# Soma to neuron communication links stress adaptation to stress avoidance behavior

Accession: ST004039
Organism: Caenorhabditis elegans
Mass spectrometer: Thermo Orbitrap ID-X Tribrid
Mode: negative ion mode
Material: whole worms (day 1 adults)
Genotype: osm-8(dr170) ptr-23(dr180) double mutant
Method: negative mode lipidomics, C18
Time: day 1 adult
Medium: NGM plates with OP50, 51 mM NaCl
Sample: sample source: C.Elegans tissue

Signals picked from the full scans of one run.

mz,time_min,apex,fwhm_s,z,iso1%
738.5441,13.81,6.2e4,6,-,-
349.1865,13.81,6.0e4,200,-,-
513.2702,13.81,5.5e4,59,-,-
436.2266,13.81,5.5e4,11,-,-
589.3228,13.81,5.3e4,111,-,-
457.3167,13.81,5.1e4,24,-,-
543.3171,13.81,4.8e4,9,-,-
603.3020,13.81,4.7e4,35,-,-
474.2862,13.81,4.7e4,73,-,-
404.2004,13.81,4.6e4,152,-,-
662.5118,13.84,1.3e5,9,-,-
271.2278,13.84,9.4e4,477,-,-
521.2601,13.84,7.1e4,199,-,-
485.2753,13.84,7.0e4,81,-,-
545.2602,13.84,6.7e4,282,-,-
353.1603,13.84,6.5e4,178,-,-
427.2698,13.84,6.1e4,70,-,-
425.2905,13.84,5.8e4,102,-,-
331.2125,13.84,5.5e4,78,-,-
309.2798,13.84,5.0e4,90,-,-
577.3227,13.84,4.9e4,11,-,-
557.2965,13.84,4.9e4,15,-,-
376.2055,13.84,4.8e4,38,-,-
543.2809,13.84,4.7e4,59,-,-
587.3072,13.84,4.7e4,27,-,-
270.2519,13.84,4.4e4,47,-,-
417.2127,13.86,2.9e5,780,-,-
699.5201,13.86,2.6e5,12,-,-
770.5695,13.86,2.1e5,11,-,-
798.5260,13.86,1.7e5,14,1,45
377.2178,13.86,1.1e5,664,-,-
499.2909,13.86,6.7e4,18,-,-
591.3386,13.86,6.0e4,56,-,-
513.3066,13.86,5.7e4,14,-,-
437.2389,13.86,5.1e4,34,-,-
476.2580,13.86,5.0e4,38,-,-
479.2494,13.86,5.0e4,32,-,-
371.1344,13.86,4.9e4,47,-,-
563.2706,13.86,4.7e4,58,-,-
357.1916,13.89,2.5e5,766,-,-
